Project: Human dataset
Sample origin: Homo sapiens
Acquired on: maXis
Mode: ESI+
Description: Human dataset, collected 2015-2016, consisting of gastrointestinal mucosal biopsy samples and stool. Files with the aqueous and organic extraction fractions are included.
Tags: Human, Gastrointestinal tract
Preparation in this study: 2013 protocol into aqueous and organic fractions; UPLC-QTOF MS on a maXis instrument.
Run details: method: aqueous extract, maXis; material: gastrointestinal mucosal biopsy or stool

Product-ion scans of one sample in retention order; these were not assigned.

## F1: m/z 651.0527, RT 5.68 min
| m/z | rel. int. |
|---|---|
| 221.137 | 103 |
| 177.111 | 550 |
| 166.088 | 108 |
| 155.098 | 171 |
| 146.093 | 235 |
| 144.076 | 157 |
| 133.085 | 999 |
| 124.080 | 318 |
| 111.072 | 88 |
| 102.067 | 307 |

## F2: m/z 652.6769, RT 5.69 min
| m/z | rel. int. |
|---|---|
| 199.109 | 62 |
| 177.098 | 552 |
| 155.086 | 259 |
| 146.082 | 173 |
| 144.064 | 56 |
| 133.076 | 999 |
| 124.071 | 427 |
| 117.081 | 88 |
| 111.064 | 55 |
| 102.060 | 515 |

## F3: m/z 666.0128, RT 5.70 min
| m/z | rel. int. |
|---|---|
| 221.120 | 130 |
| 188.088 | 124 |
| 177.098 | 508 |
| 166.076 | 125 |
| 155.086 | 200 |
| 146.082 | 244 |
| 144.065 | 176 |
| 133.076 | 999 |
| 124.071 | 288 |
| 102.060 | 303 |

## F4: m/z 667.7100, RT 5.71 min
| m/z | rel. int. |
|---|---|
| 221.130 | 80 |
| 177.105 | 452 |
| 175.089 | 75 |
| 168.099 | 79 |
| 155.092 | 212 |
| 146.087 | 177 |
| 144.070 | 77 |
| 133.081 | 999 |
| 124.075 | 306 |
| 102.064 | 421 |

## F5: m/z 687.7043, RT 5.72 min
| m/z | rel. int. |
|---|---|
| 232.119 | 173 |
| 221.128 | 286 |
| 210.107 | 242 |
| 188.095 | 349 |
| 177.104 | 784 |
| 166.083 | 499 |
| 146.087 | 165 |
| 144.070 | 757 |
| 133.080 | 999 |
| 124.075 | 174 |

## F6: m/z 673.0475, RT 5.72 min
| m/z | rel. int. |
|---|---|
| 221.128 | 141 |
| 177.104 | 615 |
| 168.099 | 93 |
| 166.083 | 176 |
| 155.093 | 173 |
| 146.087 | 201 |
| 144.071 | 326 |
| 133.080 | 999 |
| 124.075 | 297 |
| 102.063 | 315 |

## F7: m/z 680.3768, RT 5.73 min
| m/z | rel. int. |
|---|---|
| 221.128 | 162 |
| 177.105 | 535 |
| 168.099 | 107 |
| 166.083 | 161 |
| 155.092 | 285 |
| 146.088 | 176 |
| 144.071 | 212 |
| 133.080 | 999 |
| 124.075 | 258 |
| 102.063 | 301 |

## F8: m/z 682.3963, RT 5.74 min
| m/z | rel. int. |
|---|---|
| 221.133 | 110 |
| 177.108 | 539 |
| 175.092 | 75 |
| 168.102 | 112 |
| 155.094 | 210 |
| 146.090 | 243 |
| 144.072 | 89 |
| 133.082 | 999 |
| 124.078 | 360 |
| 102.065 | 445 |

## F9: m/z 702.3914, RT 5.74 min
| m/z | rel. int. |
|---|---|
| 232.123 | 167 |
| 221.132 | 267 |
| 210.110 | 166 |
| 188.099 | 325 |
| 177.107 | 704 |
| 166.086 | 607 |
| 155.094 | 132 |
| 144.073 | 695 |
| 133.083 | 999 |
| 124.078 | 129 |

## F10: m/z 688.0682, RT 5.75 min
| m/z | rel. int. |
|---|---|
| 221.133 | 153 |
| 199.120 | 105 |
| 177.107 | 747 |
| 166.086 | 124 |
| 155.094 | 227 |
| 146.090 | 210 |
| 144.072 | 301 |
| 133.083 | 999 |
| 124.077 | 328 |
| 102.064 | 302 |

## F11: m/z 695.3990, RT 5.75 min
| m/z | rel. int. |
|---|---|
| 221.133 | 137 |
| 177.108 | 474 |
| 175.092 | 94 |
| 166.086 | 113 |
| 155.095 | 220 |
| 146.090 | 250 |
| 144.073 | 155 |
| 133.083 | 999 |
| 124.077 | 283 |
| 102.065 | 374 |

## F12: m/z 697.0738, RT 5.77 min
| m/z | rel. int. |
|---|---|
| 221.133 | 100 |
| 177.108 | 559 |
| 155.095 | 164 |
| 146.090 | 207 |
| 144.074 | 78 |
| 134.086 | 74 |
| 133.083 | 999 |
| 131.067 | 108 |
| 124.077 | 499 |
| 102.065 | 405 |

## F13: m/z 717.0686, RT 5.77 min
| m/z | rel. int. |
|---|---|
| 232.124 | 347 |
| 221.134 | 324 |
| 210.110 | 229 |
| 188.098 | 296 |
| 177.108 | 889 |
| 166.086 | 634 |
| 155.095 | 177 |
| 144.073 | 557 |
| 133.083 | 999 |
| 124.078 | 187 |

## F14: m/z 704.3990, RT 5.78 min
| m/z | rel. int. |
|---|---|
| 221.134 | 195 |
| 188.100 | 160 |
| 177.108 | 699 |
| 166.086 | 132 |
| 155.096 | 227 |
| 146.089 | 242 |
| 144.073 | 254 |
| 133.083 | 999 |
| 124.078 | 174 |
| 102.064 | 337 |

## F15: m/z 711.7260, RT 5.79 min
| m/z | rel. int. |
|---|---|
| 221.125 | 107 |
| 177.102 | 517 |
| 166.081 | 92 |
| 155.090 | 245 |
| 146.086 | 228 |
| 133.079 | 999 |
| 131.063 | 94 |
| 124.074 | 320 |
| 117.085 | 96 |
| 102.062 | 390 |

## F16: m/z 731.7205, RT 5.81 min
| m/z | rel. int. |
|---|---|
| 221.127 | 244 |
| 188.092 | 219 |
| 177.102 | 676 |
| 166.080 | 256 |
| 155.091 | 171 |
| 146.085 | 164 |
| 144.069 | 333 |
| 133.078 | 999 |
| 124.074 | 244 |
| 102.061 | 206 |

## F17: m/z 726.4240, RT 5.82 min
| m/z | rel. int. |
|---|---|
| 221.134 | 142 |
| 177.108 | 418 |
| 168.103 | 109 |
| 155.095 | 185 |
| 146.089 | 207 |
| 144.073 | 119 |
| 134.085 | 80 |
| 133.083 | 999 |
| 124.078 | 385 |
| 102.065 | 258 |

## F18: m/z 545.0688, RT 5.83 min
| m/z | rel. int. |
|---|---|
| 221.130 | 81 |
| 177.108 | 420 |
| 155.095 | 141 |
| 146.090 | 208 |
| 144.073 | 91 |
| 134.087 | 151 |
| 133.083 | 999 |
| 124.078 | 380 |
| 115.072 | 97 |
| 102.065 | 556 |

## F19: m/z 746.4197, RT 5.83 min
| m/z | rel. int. |
|---|---|
| 221.132 | 129 |
| 188.098 | 195 |
| 177.108 | 611 |
| 166.086 | 273 |
| 155.096 | 174 |
| 146.090 | 219 |
| 144.074 | 325 |
| 133.083 | 999 |
| 124.079 | 211 |
| 102.065 | 238 |

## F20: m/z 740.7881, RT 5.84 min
| m/z | rel. int. |
|---|---|
| 221.140 | 108 |
| 177.114 | 544 |
| 175.097 | 103 |
| 168.109 | 104 |
| 155.100 | 209 |
| 146.095 | 346 |
| 133.087 | 999 |
| 131.071 | 90 |
| 124.081 | 590 |
| 102.069 | 470 |

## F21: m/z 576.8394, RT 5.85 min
| m/z | rel. int. |
|---|---|
| 569.320 | 116 |
| 221.141 | 264 |
| 188.105 | 209 |
| 177.114 | 843 |
| 166.091 | 371 |
| 146.095 | 177 |
| 144.079 | 533 |
| 133.087 | 999 |
| 124.082 | 224 |
| 102.069 | 214 |

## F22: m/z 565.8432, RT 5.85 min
| m/z | rel. int. |
|---|---|
| 221.140 | 85 |
| 177.114 | 490 |
| 168.108 | 89 |
| 155.100 | 131 |
| 146.095 | 238 |
| 144.078 | 79 |
| 134.090 | 76 |
| 133.088 | 999 |
| 124.082 | 351 |
| 102.069 | 464 |

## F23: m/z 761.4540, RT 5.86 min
| m/z | rel. int. |
|---|---|
| 232.133 | 166 |
| 221.139 | 256 |
| 188.104 | 243 |
| 177.114 | 899 |
| 166.091 | 429 |
| 146.095 | 293 |
| 144.078 | 389 |
| 133.087 | 999 |
| 124.083 | 274 |
| 102.068 | 260 |

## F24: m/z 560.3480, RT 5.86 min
| m/z | rel. int. |
|---|---|
| 481.271 | 105 |
| 221.139 | 129 |
| 177.114 | 457 |
| 155.101 | 120 |
| 146.095 | 185 |
| 144.077 | 139 |
| 134.091 | 94 |
| 133.087 | 999 |
| 124.082 | 309 |
| 102.068 | 460 |

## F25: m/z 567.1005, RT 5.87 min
| m/z | rel. int. |
|---|---|
| 221.141 | 63 |
| 177.115 | 312 |
| 168.109 | 60 |
| 155.101 | 133 |
| 146.095 | 151 |
| 134.092 | 52 |
| 133.088 | 999 |
| 124.082 | 400 |
| 113.061 | 45 |
| 102.069 | 410 |

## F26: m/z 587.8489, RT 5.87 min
| m/z | rel. int. |
|---|---|
| 221.140 | 185 |
| 188.105 | 205 |
| 177.114 | 774 |
| 166.091 | 361 |
| 155.101 | 121 |
| 146.095 | 246 |
| 144.078 | 440 |
| 133.087 | 999 |
| 124.082 | 295 |
| 102.069 | 312 |

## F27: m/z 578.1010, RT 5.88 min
| m/z | rel. int. |
|---|---|
| 221.142 | 94 |
| 177.114 | 559 |
| 155.100 | 185 |
| 146.095 | 237 |
| 144.078 | 96 |
| 134.092 | 55 |
| 133.087 | 999 |
| 131.071 | 58 |
| 124.082 | 425 |
| 102.069 | 454 |

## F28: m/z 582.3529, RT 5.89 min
| m/z | rel. int. |
|---|---|
| 221.141 | 140 |
| 177.114 | 532 |
| 168.109 | 87 |
| 166.092 | 146 |
| 155.101 | 147 |
| 146.095 | 318 |
| 144.078 | 207 |
| 133.087 | 999 |
| 124.082 | 342 |
| 102.069 | 409 |

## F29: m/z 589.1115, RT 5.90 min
| m/z | rel. int. |
|---|---|
| 221.139 | 72 |
| 177.114 | 490 |
| 166.091 | 61 |
| 155.101 | 149 |
| 146.095 | 222 |
| 144.078 | 123 |
| 134.091 | 59 |
| 133.088 | 999 |
| 124.082 | 386 |
| 102.069 | 446 |

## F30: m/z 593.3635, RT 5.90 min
| m/z | rel. int. |
|---|---|
| 221.140 | 156 |
| 188.104 | 95 |
| 177.114 | 540 |
| 166.092 | 144 |
| 155.100 | 147 |
| 146.095 | 276 |
| 144.078 | 277 |
| 133.088 | 999 |
| 124.082 | 358 |
| 102.069 | 368 |

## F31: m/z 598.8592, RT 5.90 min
| m/z | rel. int. |
|---|---|
| 221.141 | 161 |
| 188.104 | 140 |
| 177.114 | 653 |
| 166.092 | 195 |
| 155.100 | 161 |
| 146.095 | 307 |
| 144.079 | 249 |
| 133.087 | 999 |
| 124.082 | 329 |
| 102.069 | 343 |

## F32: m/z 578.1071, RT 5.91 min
| m/z | rel. int. |
|---|---|
| 221.139 | 179 |
| 177.113 | 532 |
| 155.101 | 174 |
| 146.096 | 270 |
| 144.077 | 111 |
| 133.087 | 999 |
| 131.070 | 125 |
| 124.082 | 410 |
| 111.073 | 96 |
| 102.068 | 609 |

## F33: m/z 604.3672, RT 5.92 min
| m/z | rel. int. |
|---|---|
| 221.138 | 111 |
| 177.112 | 507 |
| 168.107 | 98 |
| 166.090 | 124 |
| 155.099 | 149 |
| 146.093 | 266 |
| 144.077 | 205 |
| 133.086 | 999 |
| 124.081 | 365 |
| 102.068 | 425 |

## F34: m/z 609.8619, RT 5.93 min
| m/z | rel. int. |
|---|---|
| 221.138 | 161 |
| 188.102 | 131 |
| 177.112 | 666 |
| 166.089 | 203 |
| 155.099 | 167 |
| 146.093 | 277 |
| 144.077 | 276 |
| 133.086 | 999 |
| 124.080 | 345 |
| 102.067 | 371 |

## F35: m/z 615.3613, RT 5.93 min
| m/z | rel. int. |
|---|---|
| 221.138 | 157 |
| 188.103 | 125 |
| 177.112 | 653 |
| 166.090 | 204 |
| 155.099 | 165 |
| 146.094 | 313 |
| 144.077 | 305 |
| 133.086 | 999 |
| 124.081 | 356 |
| 102.067 | 354 |

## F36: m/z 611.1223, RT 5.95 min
| m/z | rel. int. |
|---|---|
| 221.139 | 62 |
| 177.113 | 417 |
| 168.107 | 60 |
| 155.099 | 178 |
| 146.093 | 254 |
| 133.087 | 999 |
| 131.070 | 65 |
| 124.081 | 380 |
| 117.091 | 58 |
| 102.068 | 536 |

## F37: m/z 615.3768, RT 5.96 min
| m/z | rel. int. |
|---|---|
| 393.209 | 106 |
| 221.137 | 107 |
| 177.112 | 667 |
| 166.089 | 184 |
| 155.098 | 126 |
| 146.095 | 356 |
| 144.077 | 206 |
| 133.086 | 999 |
| 124.081 | 373 |
| 102.068 | 343 |

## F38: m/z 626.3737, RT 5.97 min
| m/z | rel. int. |
|---|---|
| 623.034 | 118 |
| 221.139 | 167 |
| 177.112 | 583 |
| 166.090 | 134 |
| 155.099 | 132 |
| 146.094 | 288 |
| 144.077 | 236 |
| 133.086 | 999 |
| 124.081 | 387 |
| 102.068 | 409 |

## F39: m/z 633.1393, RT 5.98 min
| m/z | rel. int. |
|---|---|
| 221.140 | 87 |
| 177.114 | 452 |
| 175.098 | 52 |
| 168.108 | 52 |
| 155.100 | 192 |
| 146.095 | 230 |
| 144.079 | 74 |
| 133.088 | 999 |
| 124.082 | 403 |
| 102.069 | 428 |

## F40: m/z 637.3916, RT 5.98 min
| m/z | rel. int. |
|---|---|
| 221.140 | 110 |
| 177.114 | 509 |
| 168.108 | 79 |
| 166.092 | 111 |
| 155.100 | 124 |
| 146.095 | 237 |
| 144.078 | 162 |
| 133.088 | 999 |
| 124.082 | 351 |
| 102.069 | 310 |

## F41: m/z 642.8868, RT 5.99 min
| m/z | rel. int. |
|---|---|
| 221.140 | 140 |
| 177.114 | 602 |
| 168.108 | 102 |
| 166.091 | 111 |
| 155.101 | 175 |
| 146.095 | 275 |
| 144.078 | 201 |
| 133.088 | 999 |
| 124.082 | 389 |
| 102.069 | 341 |

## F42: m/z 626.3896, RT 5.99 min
| m/z | rel. int. |
|---|---|
| 624.042 | 341 |
| 623.039 | 999 |
| 177.114 | 599 |
| 166.092 | 151 |
| 155.101 | 187 |
| 146.095 | 391 |
| 144.079 | 266 |
| 133.088 | 998 |
| 124.081 | 426 |
| 102.069 | 490 |

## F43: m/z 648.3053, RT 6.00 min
| m/z | rel. int. |
|---|---|
| 221.108 | 133 |
| 177.088 | 519 |
| 168.084 | 90 |
| 166.067 | 118 |
| 155.077 | 150 |
| 146.073 | 246 |
| 144.057 | 236 |
| 133.068 | 999 |
| 124.064 | 356 |
| 102.054 | 337 |

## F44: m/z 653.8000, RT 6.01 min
| m/z | rel. int. |
|---|---|
| 221.108 | 144 |
| 177.087 | 570 |
| 168.083 | 76 |
| 166.066 | 124 |
| 155.077 | 166 |
| 146.073 | 287 |
| 144.057 | 158 |
| 133.068 | 999 |
| 124.063 | 344 |
| 102.054 | 363 |

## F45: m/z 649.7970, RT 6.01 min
| m/z | rel. int. |
|---|---|
| 221.107 | 130 |
| 177.088 | 552 |
| 168.083 | 84 |
| 166.067 | 122 |
| 155.077 | 155 |
| 146.073 | 266 |
| 144.057 | 201 |
| 133.068 | 999 |
| 124.064 | 393 |
| 102.054 | 335 |

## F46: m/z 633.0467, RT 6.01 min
| m/z | rel. int. |
|---|---|
| 221.108 | 89 |
| 177.087 | 423 |
| 175.070 | 68 |
| 168.085 | 100 |
| 155.077 | 210 |
| 146.072 | 346 |
| 134.070 | 69 |
| 133.067 | 999 |
| 124.063 | 568 |
| 102.053 | 392 |

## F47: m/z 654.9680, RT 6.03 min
| m/z | rel. int. |
|---|---|
| 221.077 | 89 |
| 177.063 | 513 |
| 155.056 | 213 |
| 146.054 | 289 |
| 134.052 | 72 |
| 133.050 | 999 |
| 131.035 | 65 |
| 124.046 | 600 |
| 117.059 | 63 |
| 102.040 | 558 |

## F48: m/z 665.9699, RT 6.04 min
| m/z | rel. int. |
|---|---|
| 221.077 | 86 |
| 177.064 | 479 |
| 175.048 | 56 |
| 168.060 | 54 |
| 155.056 | 178 |
| 146.054 | 277 |
| 144.037 | 52 |
| 133.050 | 999 |
| 124.047 | 354 |
| 102.040 | 430 |

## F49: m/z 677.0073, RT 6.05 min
| m/z | rel. int. |
|---|---|
| 221.088 | 72 |
| 177.072 | 472 |
| 168.068 | 64 |
| 155.064 | 163 |
| 146.061 | 219 |
| 134.059 | 64 |
| 133.056 | 999 |
| 124.053 | 396 |
| 117.065 | 48 |
| 102.045 | 440 |

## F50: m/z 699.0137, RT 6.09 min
| m/z | rel. int. |
|---|---|
| 221.087 | 90 |
| 177.072 | 502 |
| 175.056 | 55 |
| 168.068 | 67 |
| 155.064 | 185 |
| 146.060 | 240 |
| 134.058 | 63 |
| 133.056 | 999 |
| 124.053 | 378 |
| 102.045 | 499 |

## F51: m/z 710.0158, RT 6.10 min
| m/z | rel. int. |
|---|---|
| 221.087 | 78 |
| 177.071 | 483 |
| 175.056 | 56 |
| 168.068 | 72 |
| 155.063 | 186 |
| 146.059 | 266 |
| 133.055 | 999 |
| 124.052 | 444 |
| 117.064 | 53 |
| 102.044 | 426 |

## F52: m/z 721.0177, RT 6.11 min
| m/z | rel. int. |
|---|---|
| 221.087 | 95 |
| 177.071 | 555 |
| 168.067 | 81 |
| 155.063 | 209 |
| 146.060 | 243 |
| 134.058 | 57 |
| 133.055 | 999 |
| 124.052 | 445 |
| 117.064 | 58 |
| 102.044 | 464 |

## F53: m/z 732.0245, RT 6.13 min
| m/z | rel. int. |
|---|---|
| 221.087 | 90 |
| 199.079 | 54 |
| 177.071 | 539 |
| 175.055 | 61 |
| 168.068 | 82 |
| 155.063 | 191 |
| 146.060 | 305 |
| 133.056 | 999 |
| 124.052 | 407 |
| 102.044 | 460 |

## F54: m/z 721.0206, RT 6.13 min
| m/z | rel. int. |
|---|---|
| 221.086 | 95 |
| 199.079 | 69 |
| 177.071 | 447 |
| 168.067 | 73 |
| 155.063 | 174 |
| 146.060 | 320 |
| 134.058 | 68 |
| 133.055 | 999 |
| 124.052 | 415 |
| 102.044 | 408 |

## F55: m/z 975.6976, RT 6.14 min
| m/z | rel. int. |
|---|---|
| 221.087 | 175 |
| 199.079 | 120 |
| 177.071 | 699 |
| 175.056 | 113 |
| 168.067 | 133 |
| 155.063 | 230 |
| 146.060 | 250 |
| 133.055 | 999 |
| 124.052 | 365 |
| 102.044 | 266 |

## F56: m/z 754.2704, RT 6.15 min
| m/z | rel. int. |
|---|---|
| 221.157 | 98 |
| 199.141 | 63 |
| 177.127 | 548 |
| 168.120 | 86 |
| 155.112 | 196 |
| 146.106 | 248 |
| 133.098 | 999 |
| 131.081 | 61 |
| 124.091 | 404 |
| 102.076 | 448 |

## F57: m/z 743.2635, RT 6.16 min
| m/z | rel. int. |
|---|---|
| 221.156 | 98 |
| 177.127 | 514 |
| 175.111 | 68 |
| 168.120 | 68 |
| 155.112 | 199 |
| 146.106 | 254 |
| 133.097 | 999 |
| 124.091 | 408 |
| 117.100 | 68 |
| 102.076 | 409 |

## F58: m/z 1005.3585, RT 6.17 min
| m/z | rel. int. |
|---|---|
| 221.156 | 164 |
| 199.141 | 113 |
| 177.127 | 655 |
| 175.111 | 107 |
| 155.111 | 212 |
| 146.106 | 233 |
| 133.097 | 999 |
| 124.091 | 316 |
| 117.101 | 100 |
| 102.076 | 256 |

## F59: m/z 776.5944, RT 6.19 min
| m/z | rel. int. |
|---|---|
| 221.245 | 116 |
| 199.221 | 64 |
| 177.198 | 586 |
| 175.181 | 65 |
| 168.188 | 100 |
| 155.174 | 208 |
| 146.164 | 296 |
| 133.151 | 999 |
| 124.141 | 400 |
| 102.117 | 424 |

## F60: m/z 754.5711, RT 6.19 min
| m/z | rel. int. |
|---|---|
| 221.245 | 130 |
| 199.222 | 91 |
| 177.198 | 558 |
| 168.187 | 105 |
| 155.173 | 280 |
| 146.163 | 274 |
| 133.150 | 999 |
| 124.141 | 424 |
| 111.125 | 100 |
| 102.116 | 608 |

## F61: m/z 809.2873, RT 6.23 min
| m/z | rel. int. |
|---|---|
| 221.151 | 117 |
| 177.122 | 537 |
| 175.106 | 80 |
| 168.116 | 96 |
| 155.108 | 210 |
| 146.102 | 310 |
| 133.094 | 999 |
| 124.088 | 394 |
| 117.098 | 71 |
| 102.074 | 408 |

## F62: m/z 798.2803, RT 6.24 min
| m/z | rel. int. |
|---|---|
| 221.150 | 104 |
| 199.136 | 92 |
| 177.122 | 505 |
| 175.107 | 86 |
| 155.108 | 165 |
| 146.102 | 276 |
| 133.094 | 999 |
| 131.077 | 82 |
| 124.088 | 435 |
| 102.074 | 427 |

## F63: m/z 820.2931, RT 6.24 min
| m/z | rel. int. |
|---|---|
| 221.151 | 118 |
| 199.136 | 76 |
| 177.123 | 551 |
| 175.106 | 76 |
| 168.116 | 114 |
| 155.108 | 199 |
| 146.102 | 272 |
| 133.094 | 999 |
| 124.088 | 364 |
| 102.074 | 378 |

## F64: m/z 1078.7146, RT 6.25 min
| m/z | rel. int. |
|---|---|
| 221.150 | 241 |
| 199.136 | 124 |
| 177.122 | 678 |
| 175.107 | 146 |
| 168.116 | 121 |
| 155.107 | 195 |
| 146.102 | 263 |
| 133.094 | 999 |
| 124.088 | 357 |
| 102.073 | 203 |

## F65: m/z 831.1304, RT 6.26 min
| m/z | rel. int. |
|---|---|
| 221.106 | 124 |
| 199.095 | 95 |
| 177.086 | 591 |
| 175.070 | 72 |
| 168.082 | 114 |
| 155.076 | 215 |
| 146.072 | 267 |
| 133.067 | 999 |
| 124.062 | 394 |
| 102.053 | 407 |

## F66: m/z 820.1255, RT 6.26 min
| m/z | rel. int. |
|---|---|
| 221.105 | 117 |
| 177.086 | 538 |
| 175.070 | 80 |
| 168.082 | 118 |
| 155.076 | 192 |
| 146.072 | 299 |
| 133.066 | 999 |
| 124.062 | 484 |
| 117.074 | 100 |
| 102.053 | 478 |

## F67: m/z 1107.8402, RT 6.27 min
| m/z | rel. int. |
|---|---|
| 221.106 | 207 |
| 177.086 | 643 |
| 175.070 | 104 |
| 168.081 | 122 |
| 155.076 | 187 |
| 146.072 | 223 |
| 133.066 | 999 |
| 124.062 | 280 |
| 117.073 | 106 |
| 102.053 | 190 |

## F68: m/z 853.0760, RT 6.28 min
| m/z | rel. int. |
|---|---|
| 221.089 | 115 |
| 177.073 | 608 |
| 175.057 | 76 |
| 168.069 | 114 |
| 155.064 | 212 |
| 146.061 | 299 |
| 133.057 | 999 |
| 124.053 | 402 |
| 117.065 | 77 |
| 102.045 | 388 |

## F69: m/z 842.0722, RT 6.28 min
| m/z | rel. int. |
|---|---|
| 221.088 | 132 |
| 177.072 | 529 |
| 168.069 | 89 |
| 155.064 | 218 |
| 146.061 | 314 |
| 133.056 | 999 |
| 131.041 | 75 |
| 124.053 | 450 |
| 117.064 | 74 |
| 102.045 | 383 |

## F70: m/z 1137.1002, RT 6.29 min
| m/z | rel. int. |
|---|---|
| 221.089 | 187 |
| 177.072 | 599 |
| 175.057 | 135 |
| 168.069 | 119 |
| 155.064 | 126 |
| 146.061 | 241 |
| 133.056 | 999 |
| 131.040 | 106 |
| 124.053 | 215 |
| 102.045 | 176 |

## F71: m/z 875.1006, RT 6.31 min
| m/z | rel. int. |
|---|---|
| 221.093 | 143 |
| 199.084 | 76 |
| 177.076 | 605 |
| 168.072 | 102 |
| 155.067 | 196 |
| 146.064 | 275 |
| 133.059 | 999 |
| 131.043 | 80 |
| 124.056 | 374 |
| 102.047 | 334 |

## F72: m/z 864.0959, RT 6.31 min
| m/z | rel. int. |
|---|---|
| 221.092 | 144 |
| 199.084 | 88 |
| 177.076 | 562 |
| 175.060 | 84 |
| 168.072 | 100 |
| 155.067 | 230 |
| 146.064 | 301 |
| 133.059 | 999 |
| 124.055 | 419 |
| 102.046 | 359 |

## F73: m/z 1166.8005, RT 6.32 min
| m/z | rel. int. |
|---|---|
| 221.093 | 188 |
| 177.076 | 624 |
| 175.060 | 121 |
| 168.072 | 96 |
| 155.067 | 133 |
| 146.063 | 229 |
| 133.059 | 999 |
| 131.043 | 90 |
| 124.055 | 169 |
| 102.047 | 142 |

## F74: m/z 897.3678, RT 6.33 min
| m/z | rel. int. |
|---|---|
| 221.095 | 149 |
| 177.077 | 696 |
| 175.061 | 95 |
| 168.073 | 119 |
| 155.068 | 210 |
| 146.065 | 277 |
| 133.060 | 999 |
| 131.045 | 89 |
| 124.056 | 364 |
| 102.048 | 366 |

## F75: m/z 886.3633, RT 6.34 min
| m/z | rel. int. |
|---|---|
| 221.095 | 146 |
| 177.077 | 524 |
| 175.062 | 88 |
| 168.074 | 117 |
| 155.068 | 199 |
| 146.065 | 313 |
| 133.060 | 999 |
| 131.044 | 85 |
| 124.056 | 339 |
| 102.048 | 333 |

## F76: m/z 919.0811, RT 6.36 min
| m/z | rel. int. |
|---|---|
| 221.084 | 132 |
| 177.069 | 566 |
| 175.053 | 81 |
| 168.065 | 123 |
| 155.061 | 168 |
| 146.058 | 303 |
| 133.054 | 999 |
| 124.051 | 317 |
| 117.062 | 93 |
| 102.043 | 356 |

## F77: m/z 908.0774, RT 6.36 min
| m/z | rel. int. |
|---|---|
| 221.084 | 158 |
| 199.077 | 94 |
| 177.069 | 483 |
| 175.053 | 85 |
| 168.066 | 102 |
| 155.061 | 183 |
| 146.058 | 253 |
| 133.054 | 999 |
| 124.050 | 315 |
| 102.043 | 278 |

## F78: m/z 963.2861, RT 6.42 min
| m/z | rel. int. |
|---|---|
| 221.070 | 183 |
| 177.057 | 770 |
| 168.054 | 141 |
| 155.051 | 198 |
| 146.049 | 342 |
| 133.045 | 999 |
| 131.030 | 103 |
| 124.042 | 360 |
| 117.055 | 114 |
| 102.036 | 265 |

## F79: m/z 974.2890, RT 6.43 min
| m/z | rel. int. |
|---|---|
| 221.070 | 134 |
| 177.057 | 571 |
| 175.042 | 98 |
| 168.055 | 84 |
| 155.051 | 176 |
| 146.049 | 313 |
| 133.045 | 999 |
| 131.030 | 88 |
| 124.042 | 284 |
| 102.036 | 256 |

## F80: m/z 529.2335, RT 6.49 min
| m/z | rel. int. |
|---|---|
| 221.103 | 120 |
| 178.084 | 91 |
| 177.083 | 434 |
| 168.080 | 87 |
| 155.073 | 119 |
| 146.070 | 317 |
| 134.067 | 112 |
| 133.064 | 999 |
| 124.060 | 537 |
| 102.051 | 614 |

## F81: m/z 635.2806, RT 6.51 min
| m/z | rel. int. |
|---|---|
| 221.102 | 143 |
| 177.083 | 596 |
| 168.078 | 125 |
| 166.062 | 318 |
| 155.073 | 170 |
| 146.069 | 431 |
| 144.052 | 338 |
| 133.064 | 999 |
| 124.060 | 395 |
| 102.051 | 471 |

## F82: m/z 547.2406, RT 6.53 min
| m/z | rel. int. |
|---|---|
| 221.100 | 110 |
| 177.082 | 543 |
| 175.064 | 101 |
| 166.063 | 110 |
| 155.073 | 130 |
| 146.069 | 409 |
| 144.053 | 132 |
| 133.063 | 999 |
| 124.060 | 463 |
| 102.050 | 565 |

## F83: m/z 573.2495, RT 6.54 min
| m/z | rel. int. |
|---|---|
| 221.100 | 230 |
| 177.082 | 876 |
| 174.043 | 197 |
| 168.079 | 183 |
| 155.072 | 247 |
| 146.069 | 329 |
| 133.063 | 999 |
| 131.038 | 171 |
| 124.059 | 615 |
| 102.051 | 798 |

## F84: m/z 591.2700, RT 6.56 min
| m/z | rel. int. |
|---|---|
| 210.082 | 157 |
| 188.073 | 160 |
| 177.086 | 507 |
| 174.047 | 155 |
| 155.075 | 189 |
| 146.073 | 529 |
| 144.056 | 339 |
| 133.066 | 999 |
| 124.062 | 713 |
| 102.054 | 437 |

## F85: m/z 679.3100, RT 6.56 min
| m/z | rel. int. |
|---|---|
| 221.107 | 338 |
| 177.085 | 931 |
| 166.066 | 465 |
| 146.072 | 546 |
| 144.055 | 520 |
| 133.066 | 999 |
| 129.083 | 278 |
| 124.063 | 445 |
| 120.062 | 321 |
| 102.052 | 538 |

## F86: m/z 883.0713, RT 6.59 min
| m/z | rel. int. |
|---|---|
| 823.427 | 321 |
| 716.874 | 284 |
| 716.371 | 231 |
| 259.080 | 167 |
| 216.077 | 365 |
| 215.118 | 187 |
| 187.052 | 170 |
| 173.112 | 184 |
| 129.089 | 800 |
| 120.069 | 999 |

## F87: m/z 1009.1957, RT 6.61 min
| m/z | rel. int. |
|---|---|
| 888.974 | 224 |
| 840.344 | 225 |
| 716.909 | 243 |
| 716.397 | 330 |
| 259.091 | 276 |
| 216.085 | 401 |
| 213.146 | 264 |
| 129.095 | 764 |
| 120.075 | 999 |
| 110.065 | 491 |

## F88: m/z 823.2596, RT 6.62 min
| m/z | rel. int. |
|---|---|
| 813.058 | 257 |
| 812.723 | 273 |
| 812.387 | 299 |
| 183.138 | 325 |
| 159.082 | 608 |
| 136.068 | 758 |
| 130.058 | 422 |
| 129.095 | 999 |
| 120.074 | 381 |
| 110.065 | 433 |

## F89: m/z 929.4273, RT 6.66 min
| m/z | rel. int. |
|---|---|
| 813.148 | 456 |
| 812.483 | 317 |
| 500.265 | 301 |
| 183.158 | 540 |
| 159.101 | 788 |
| 136.083 | 588 |
| 130.073 | 341 |
| 129.110 | 999 |
| 120.087 | 570 |
| 110.077 | 534 |

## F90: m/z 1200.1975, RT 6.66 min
| m/z | rel. int. |
|---|---|
| 500.264 | 453 |
| 284.140 | 601 |
| 213.098 | 377 |
| 201.135 | 321 |
| 183.159 | 404 |
| 159.101 | 321 |
| 136.083 | 999 |
| 129.110 | 883 |
| 120.087 | 526 |
| 110.077 | 564 |

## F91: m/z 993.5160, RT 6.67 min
| m/z | rel. int. |
|---|---|
| 312.173 | 320 |
| 237.144 | 288 |
| 213.101 | 291 |
| 183.160 | 363 |
| 159.100 | 999 |
| 136.083 | 535 |
| 130.072 | 437 |
| 129.110 | 809 |
| 120.087 | 378 |
| 110.077 | 525 |

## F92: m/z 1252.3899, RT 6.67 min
| m/z | rel. int. |
|---|---|
| 875.502 | 293 |
| 649.626 | 301 |
| 500.262 | 357 |
| 284.139 | 536 |
| 189.135 | 336 |
| 185.102 | 301 |
| 136.083 | 476 |
| 129.110 | 999 |
| 120.088 | 713 |
| 110.079 | 485 |

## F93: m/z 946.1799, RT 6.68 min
| m/z | rel. int. |
|---|---|
| 654.393 | 241 |
| 298.156 | 197 |
| 283.154 | 212 |
| 213.171 | 393 |
| 185.174 | 679 |
| 169.106 | 201 |
| 141.109 | 203 |
| 129.109 | 551 |
| 120.088 | 373 |
| 110.077 | 999 |

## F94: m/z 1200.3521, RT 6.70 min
| m/z | rel. int. |
|---|---|
| 656.879 | 319 |
| 284.139 | 492 |
| 258.122 | 271 |
| 201.133 | 243 |
| 191.130 | 245 |
| 189.133 | 275 |
| 136.083 | 463 |
| 129.110 | 999 |
| 120.087 | 883 |
| 110.077 | 442 |

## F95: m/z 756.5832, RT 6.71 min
| m/z | rel. int. |
|---|---|
| 237.132 | 192 |
| 212.102 | 181 |
| 209.103 | 251 |
| 185.164 | 303 |
| 169.096 | 202 |
| 159.090 | 224 |
| 136.075 | 334 |
| 129.101 | 812 |
| 120.080 | 560 |
| 110.071 | 999 |

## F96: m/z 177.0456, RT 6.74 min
| m/z | rel. int. |
|---|---|
| 150.019 | 148 |
| 149.015 | 999 |
| 122.026 | 34 |
| 121.022 | 341 |
| 93.029 | 37 |

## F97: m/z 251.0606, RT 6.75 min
| m/z | rel. int. |
|---|---|
| 238.947 | 124 |
| 195.004 | 165 |
| 186.001 | 174 |
| 181.003 | 113 |
| 166.969 | 106 |
| 149.016 | 999 |
| 139.009 | 141 |
| 130.002 | 193 |
| 124.963 | 106 |
| 121.023 | 137 |

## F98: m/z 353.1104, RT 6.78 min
| m/z | rel. int. |
|---|---|
| 223.042 | 169 |
| 204.016 | 486 |
| 195.010 | 999 |
| 186.005 | 403 |
| 177.000 | 283 |
| 167.994 | 195 |
| 149.021 | 227 |
| 139.013 | 141 |
| 130.008 | 123 |
| 111.997 | 101 |

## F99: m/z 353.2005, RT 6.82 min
| m/z | rel. int. |
|---|---|
| 223.031 | 165 |
| 211.021 | 140 |
| 207.019 | 130 |
| 204.009 | 413 |
| 195.005 | 999 |
| 185.999 | 294 |
| 176.994 | 203 |
| 167.987 | 269 |
| 149.018 | 242 |
| 130.003 | 191 |

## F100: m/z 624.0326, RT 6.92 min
| m/z | rel. int. |
|---|---|
| 624.032 | 26 |
| 622.030 | 999 |
| 558.014 | 42 |
| 540.005 | 119 |
| 477.988 | 43 |
| 475.992 | 28 |
| 455.987 | 27 |
| 413.976 | 21 |
| 393.969 | 44 |
